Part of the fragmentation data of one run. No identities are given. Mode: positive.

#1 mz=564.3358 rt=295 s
529.2963	999
511.2810	749
407.2520	562
387.2331	553
387.2075	580
351.1840	571
333.1739	553
277.0886	526
227.1683	678
227.1305	696
176.1088	553
175.1130	544
168.0383	580
105.0677	544

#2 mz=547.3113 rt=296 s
524.7797	500
512.3353	483
511.2787	572
445.2527	620
384.2456	516
369.2287	733
359.2157	999
283.1841	500
274.1776	500
177.1101	483
164.9193	588
164.1033	653
124.0925	475
89.0581	508

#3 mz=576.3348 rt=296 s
561.3403	363
543.3098	502
525.3312	369
456.1707	339
386.0168	339
381.2509	460
299.1841	351
274.1545	339
232.1239	339
213.1123	999
188.1233	400
125.0932	333
121.0989	351
101.0616	345

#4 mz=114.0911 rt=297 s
114.0905	999
105.8209	147

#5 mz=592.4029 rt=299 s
590.4198	513
560.2576	513
537.3321	643
439.2577	599
401.2246	539
399.2419	895
277.2193	469
277.1217	643
227.1319	460
215.1370	573
197.1173	565
177.1075	999
177.0863	487
125.0999	539

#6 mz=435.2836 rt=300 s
435.2884	999
416.1826	335
396.9000	348
382.2803	417
378.1327	335
317.2044	335
317.1584	354
301.9206	335
290.8901	411
215.1487	367
193.1086	373
185.1198	424
140.9103	411
139.0493	645

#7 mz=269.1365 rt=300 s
269.1353	999
234.1607	219
218.0452	329
215.1487	276
192.9364	337
190.0945	254
177.0572	202
173.1377	149
149.0650	272
123.1156	210
95.0833	285

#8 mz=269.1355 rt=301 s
269.1368	999
267.2046	358
267.1526	419
252.2033	395
247.0866	296
223.2126	278
211.0627	370
209.1263	345
195.0962	382
145.0224	253
107.0824	284

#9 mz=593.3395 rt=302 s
557.2925	537
540.2577	246
539.2849	375
439.2663	437
438.2625	262
415.2408	312
388.2034	479
387.2059	562
307.1800	250
281.1205	266
227.1533	246
227.1281	999
173.1299	520
171.1047	275

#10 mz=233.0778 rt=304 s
233.0767	999
217.1068	457
191.0824	576
189.0598	508
187.9598	457

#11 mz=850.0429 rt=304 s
808.0037	999
777.0490	583
731.3850	557
573.2817	513
357.1549	575
315.1364	477
275.1758	539
267.1557	530
227.1592	486
189.0788	672
177.0862	504
177.0651	521
160.0791	637
155.1055	495

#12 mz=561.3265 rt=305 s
543.3173	999
525.3091	815
416.2288	440
402.2167	428
401.2107	464
388.2424	541
387.2439	844
373.2223	654
355.2101	565
305.2005	422
291.1636	672
232.1208	743
213.1142	624
163.1132	434

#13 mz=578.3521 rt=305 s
561.3197	336
544.3284	637
543.3187	999
525.3098	384
472.0418	353
387.2369	611
374.2244	619
369.2287	480
355.2238	375
227.1276	362
171.1011	414
143.1135	545
141.0755	349
81.0715	319

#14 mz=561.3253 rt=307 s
543.3066	893
526.3082	778
525.2927	822
400.7747	610
387.2442	884
373.2204	804
369.2261	672
356.2388	645
301.1127	672
261.8470	645
246.1468	840
227.1295	999
213.1084	849
118.0879	637

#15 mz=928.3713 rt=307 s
924.0183	921
896.2133	380
679.3924	335
678.0821	322
677.4455	342
564.2123	322
483.2247	367
406.1894	348
355.1310	335
355.1065	335
285.1546	335
250.9293	380
177.0550	999
137.0643	316

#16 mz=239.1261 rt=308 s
221.1915	677
211.2214	212
205.1578	423
199.1179	491
188.9832	610
165.0776	432
164.9244	245
164.0728	339
163.0761	999
139.0521	262
125.0310	677
123.0825	262
90.9744	500
80.9444	347

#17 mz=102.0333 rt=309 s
97.0277	999
88.0199	892
82.0229	457
79.0179	428

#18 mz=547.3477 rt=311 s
547.3555	584
530.6890	450
529.3360	999
387.2441	598
377.2593	584
311.1856	514
261.1429	478
246.1468	485
223.1263	542
189.1074	619
171.1397	478
171.0973	450
135.0076	457
97.1021	570

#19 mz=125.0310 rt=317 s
107.0680	999
99.8661	693

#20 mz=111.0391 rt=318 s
109.5154	434
108.5170	270
99.6517	180
99.5287	74
98.5110	999
97.1932	336
96.0083	467
90.5238	123
87.0027	409

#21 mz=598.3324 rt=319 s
598.3403	999
591.3336	880
565.2901	725
527.3474	797
524.3250	678
499.2320	832
486.7408	785
485.2464	666
415.2451	678
410.7058	856
353.2289	797
297.2036	773
251.1092	737
147.0863	713

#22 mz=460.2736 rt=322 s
393.3904	549
393.3060	828
383.2406	522
377.2360	531
291.2459	567
269.2620	540
215.1543	549
200.0896	702
185.1115	621
155.0361	594
140.1443	567
139.0122	558
120.0881	621
119.0866	999

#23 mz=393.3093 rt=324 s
393.3064	999
377.2017	180
371.1184	197
336.3047	262
335.3011	383
293.2140	295
290.2449	312
289.1534	191
269.2742	211
268.2678	332
208.0238	194
187.1350	191
137.0644	186
126.0511	169

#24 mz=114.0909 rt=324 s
114.0928	999
91.5442	267

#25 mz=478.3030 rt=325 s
450.7524	363
443.2664	999
441.3310	293
421.2513	318
306.1391	338
305.1833	298
266.9057	323
263.0903	288
245.1412	293
231.1830	393
227.1276	686
165.1262	303
155.1056	318
125.0940	338

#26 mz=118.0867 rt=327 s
118.0863	999
101.0657	238

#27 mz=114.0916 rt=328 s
114.0907	999
113.0932	299

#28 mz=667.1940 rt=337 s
453.1658	142
356.0816	138
354.1411	129
354.0884	251
353.1198	142
353.0779	999
352.9001	144
351.1247	258
338.1115	146
337.1740	155
337.1082	142
223.1359	122
189.1666	149
125.0911	133

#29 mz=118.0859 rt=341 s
118.0852	999
118.0489	214
117.1456	203

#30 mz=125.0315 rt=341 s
125.0330	999
113.0487	954
90.0192	787
87.9955	863

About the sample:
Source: Homo sapiens
Mass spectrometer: maXis
Sample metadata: method: C18 positive ESI, maXis Q-TOF; time: week 1.5; material: skin swab, Foot; treatment: no beauty products; clinical group: healthy
Title: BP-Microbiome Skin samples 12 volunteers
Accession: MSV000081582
